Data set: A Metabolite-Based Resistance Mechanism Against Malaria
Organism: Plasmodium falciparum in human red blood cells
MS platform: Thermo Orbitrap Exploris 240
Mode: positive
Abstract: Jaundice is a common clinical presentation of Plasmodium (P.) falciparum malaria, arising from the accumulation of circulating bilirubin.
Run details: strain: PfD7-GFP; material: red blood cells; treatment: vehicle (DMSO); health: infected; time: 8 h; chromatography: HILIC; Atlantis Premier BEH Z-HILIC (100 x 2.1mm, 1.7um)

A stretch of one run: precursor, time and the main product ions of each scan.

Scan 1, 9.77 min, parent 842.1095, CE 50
strong (>30%): 88.7024 95.1880 129.3131 354.2783 471.5832 714.8036 778.7654

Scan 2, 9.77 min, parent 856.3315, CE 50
strong (>30%): 239.1060 261.0885
medium (5-30%): 94.2212 133.7083

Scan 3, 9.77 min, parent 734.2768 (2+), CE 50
strong (>30%): 239.1057 277.0517 515.1485
medium (5-30%): 410.7749 516.1541 808.4674

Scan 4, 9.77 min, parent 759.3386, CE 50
strong (>30%): 283.0692
medium (5-30%): 94.9568 239.1067 261.0875

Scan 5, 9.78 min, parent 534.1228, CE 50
strong (>30%): 295.0255 296.0246
medium (5-30%): 337.0519 534.1282
weak (<5%): 184.0045 201.0186 235.9670 265.9789 293.0093 294.0075 297.0231 336.0533 425.9510

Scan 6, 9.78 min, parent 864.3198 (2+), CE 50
strong (>30%): 261.0882 277.0600
medium (5-30%): 374.0764 499.1824 512.4875 696.4448 697.1587 1007.6931 1069.3080

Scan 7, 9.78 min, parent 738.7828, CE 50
strong (>30%): 261.0877 262.0907
medium (5-30%): 263.0840
weak (<5%): 84.0808 100.0755 157.1333

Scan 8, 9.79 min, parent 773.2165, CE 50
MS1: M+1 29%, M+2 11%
strong (>30%): 297.0220 299.0185 299.0503 537.1235
medium (5-30%): 277.0599 298.0238 323.0775 406.1655 557.5034 713.4529

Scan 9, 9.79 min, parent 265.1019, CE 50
strong (>30%): 247.0912
medium (5-30%): 57.5532 61.2682 61.3875 74.1085 114.0725 146.6822

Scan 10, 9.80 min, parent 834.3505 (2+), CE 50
strong (>30%): 228.4258 239.1065 383.7371 680.2946

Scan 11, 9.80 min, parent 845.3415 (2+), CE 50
strong (>30%): 169.9407 219.6126 228.4208 239.1050 261.0884 289.7885 398.4885 1030.2388 1598.6066

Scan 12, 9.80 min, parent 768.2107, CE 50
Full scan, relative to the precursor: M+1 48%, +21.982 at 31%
strong (>30%): 292.0274 530.1221
medium (5-30%): 293.9051 372.2809 394.1600 402.4951

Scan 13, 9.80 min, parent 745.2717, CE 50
strong (>30%): 93.2577 98.5575 130.1782 172.8827 187.7443 261.0873 298.8469

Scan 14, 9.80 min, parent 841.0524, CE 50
strong (>30%): 94.9913 134.4278 257.4861 805.8483

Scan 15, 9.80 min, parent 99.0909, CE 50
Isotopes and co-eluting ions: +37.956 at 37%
strong (>30%): 85.9738 99.0916

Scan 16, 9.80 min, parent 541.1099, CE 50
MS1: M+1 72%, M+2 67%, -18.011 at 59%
strong (>30%): 303.0167
medium (5-30%): 78.9858 128.0940 272.9714 541.1177

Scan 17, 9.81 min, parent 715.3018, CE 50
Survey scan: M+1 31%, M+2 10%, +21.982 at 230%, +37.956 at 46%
strong (>30%): 239.1058
medium (5-30%): 131.1183
weak (<5%): 84.0809 88.0755 110.0451 112.0999 129.0549 152.0376 239.0819 240.9275

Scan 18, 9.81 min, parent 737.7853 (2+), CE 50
strong (>30%): 261.0878
medium (5-30%): 262.0899
weak (<5%): 157.1332 174.0194 499.1866

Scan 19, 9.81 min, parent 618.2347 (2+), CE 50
strong (>30%): 245.1871 1139.5244

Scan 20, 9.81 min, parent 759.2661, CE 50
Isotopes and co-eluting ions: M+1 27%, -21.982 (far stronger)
strong (>30%): 283.0695
medium (5-30%): 261.0883
weak (<5%): 102.8579 109.0618 125.9567 239.1081 273.1658 283.0291 283.0368 420.9839

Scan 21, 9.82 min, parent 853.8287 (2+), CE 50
strong (>30%): 220.7048 228.4325 490.0531 723.4872 879.6234 1069.9376

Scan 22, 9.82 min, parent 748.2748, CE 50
strong (>30%): 82.1543 94.3019 222.4083 283.0696 533.5313 697.4689

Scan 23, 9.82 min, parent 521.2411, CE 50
strong (>30%): 283.0698
medium (5-30%): 206.9358 261.0878
weak (<5%): 85.1168 158.0194 271.7876 372.3742

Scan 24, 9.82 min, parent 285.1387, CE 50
strong (>30%): 240.1087 241.1019

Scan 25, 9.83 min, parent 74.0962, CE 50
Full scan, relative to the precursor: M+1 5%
strong (>30%): 74.0964
medium (5-30%): 46.0651

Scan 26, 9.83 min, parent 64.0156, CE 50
strong (>30%): 44.2326 52.4745 57.5286

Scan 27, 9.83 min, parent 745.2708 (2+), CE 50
strong (>30%): 276.5449 343.1781 695.9084 1063.7968 1068.8042

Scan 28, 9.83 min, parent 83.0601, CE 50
strong (>30%): 42.0337
medium (5-30%): 83.0605

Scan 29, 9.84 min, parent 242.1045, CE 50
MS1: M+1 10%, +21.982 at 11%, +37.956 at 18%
strong (>30%): 242.1058
medium (5-30%): 51.0958 64.8638 77.4403 81.0576 109.6459 132.1212 184.7394

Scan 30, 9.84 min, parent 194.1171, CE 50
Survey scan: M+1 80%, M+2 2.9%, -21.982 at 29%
strong (>30%): 58.0652 135.0441 194.1177
medium (5-30%): 107.0495

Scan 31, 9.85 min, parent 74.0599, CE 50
strong (>30%): 46.0651
medium (5-30%): 74.0602

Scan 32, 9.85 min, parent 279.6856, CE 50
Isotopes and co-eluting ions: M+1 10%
strong (>30%): 146.8103 162.2102 261.0890 279.6890

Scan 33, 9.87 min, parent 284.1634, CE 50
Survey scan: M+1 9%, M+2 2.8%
strong (>30%): 55.3773 69.3468 198.5138 239.1064 263.6494

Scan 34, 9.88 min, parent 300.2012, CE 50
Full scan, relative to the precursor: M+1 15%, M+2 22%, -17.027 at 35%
strong (>30%): 75.2455 94.3352 167.0946 190.2172 222.6685

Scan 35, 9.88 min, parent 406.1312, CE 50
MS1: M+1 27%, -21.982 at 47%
strong (>30%): 98.6765 142.4100 406.1327
medium (5-30%): 197.5647

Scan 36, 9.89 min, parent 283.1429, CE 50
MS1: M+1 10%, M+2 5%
strong (>30%): 239.1057
medium (5-30%): 52.0366 74.9658 131.1177 151.9101

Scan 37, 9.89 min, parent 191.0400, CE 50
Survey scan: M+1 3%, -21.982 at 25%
strong (>30%): 191.0403
medium (5-30%): 52.0182 55.4979 76.5223 86.7753 129.1752

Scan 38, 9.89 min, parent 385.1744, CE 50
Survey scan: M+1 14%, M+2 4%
strong (>30%): 63.5525 67.5970 84.0451 126.6168 130.0501 163.5565 239.1067

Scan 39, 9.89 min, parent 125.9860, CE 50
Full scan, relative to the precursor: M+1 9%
strong (>30%): 68.3469 108.0445 118.9145

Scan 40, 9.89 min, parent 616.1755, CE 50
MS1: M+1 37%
strong (>30%): 497.1443 498.1480 557.1650 616.1765
medium (5-30%): 95.8712 272.1806

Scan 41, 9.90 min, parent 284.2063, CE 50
strong (>30%): 59.0633 153.1809 239.1063 240.1096

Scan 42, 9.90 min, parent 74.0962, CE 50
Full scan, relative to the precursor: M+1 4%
strong (>30%): 74.0963
medium (5-30%): 46.0650

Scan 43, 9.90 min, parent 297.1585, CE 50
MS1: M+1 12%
strong (>30%): 59.0603
medium (5-30%): 75.0924 86.2096

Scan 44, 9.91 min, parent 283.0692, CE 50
strong (>30%): 239.1059
medium (5-30%): 233.8006 246.2610 283.0714

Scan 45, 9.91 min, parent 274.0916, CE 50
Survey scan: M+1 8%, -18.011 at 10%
strong (>30%): 61.2942 71.7988 106.8817 129.6254 163.4830

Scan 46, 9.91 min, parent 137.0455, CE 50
strong (>30%): 137.0459
medium (5-30%): 56.3031 78.9955

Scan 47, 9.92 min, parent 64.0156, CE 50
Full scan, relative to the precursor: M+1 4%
strong (>30%): 49.4703 49.5336 62.4353

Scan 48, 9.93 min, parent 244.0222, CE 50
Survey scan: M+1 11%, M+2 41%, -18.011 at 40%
strong (>30%): 51.9353 132.1341 159.0061 215.7917

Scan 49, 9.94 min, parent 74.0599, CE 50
strong (>30%): 46.0650
medium (5-30%): 74.0601

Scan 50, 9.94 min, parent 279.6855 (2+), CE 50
strong (>30%): 95.2424 241.7159 265.2549 279.6843 414.3240 489.1797

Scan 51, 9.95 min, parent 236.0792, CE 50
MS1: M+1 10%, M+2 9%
strong (>30%): 106.3644 112.6215 149.0115 162.0428 236.0810

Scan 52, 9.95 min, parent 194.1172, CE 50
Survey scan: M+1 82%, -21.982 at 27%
strong (>30%): 135.0439 194.1171
medium (5-30%): 58.0650 107.0494 132.9553

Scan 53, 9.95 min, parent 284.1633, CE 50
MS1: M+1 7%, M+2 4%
strong (>30%): 68.9828 109.9984 238.1153 239.1067

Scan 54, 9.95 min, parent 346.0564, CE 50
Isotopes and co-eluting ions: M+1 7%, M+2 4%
strong (>30%): 128.9874 155.9984 239.0322

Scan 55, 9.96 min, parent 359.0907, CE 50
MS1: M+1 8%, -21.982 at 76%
strong (>30%): 191.0399
medium (5-30%): 52.4190 55.7358 68.8556 72.8894 88.3201 130.8886 149.7397

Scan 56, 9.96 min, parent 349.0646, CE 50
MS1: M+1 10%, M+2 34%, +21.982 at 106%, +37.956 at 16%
strong (>30%): 159.0060
medium (5-30%): 65.9506 74.0747 93.8562 97.0871 116.0003 257.9878 302.7954

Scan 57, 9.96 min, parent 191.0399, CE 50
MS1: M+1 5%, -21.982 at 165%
strong (>30%): 191.0401
medium (5-30%): 47.5291 50.3763 70.2887 78.4673 81.8207 173.0302

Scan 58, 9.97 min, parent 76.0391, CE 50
strong (>30%): 44.3831 47.9173 76.0394

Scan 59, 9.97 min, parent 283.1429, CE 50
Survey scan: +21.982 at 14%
strong (>30%): 54.4699 97.6281 148.0545 171.4824 226.6844 239.1052

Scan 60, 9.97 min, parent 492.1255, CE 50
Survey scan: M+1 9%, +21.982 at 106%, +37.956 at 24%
strong (>30%): 63.9549 83.0397 128.9874 256.0653 259.0266 316.9355 397.6655 470.4278
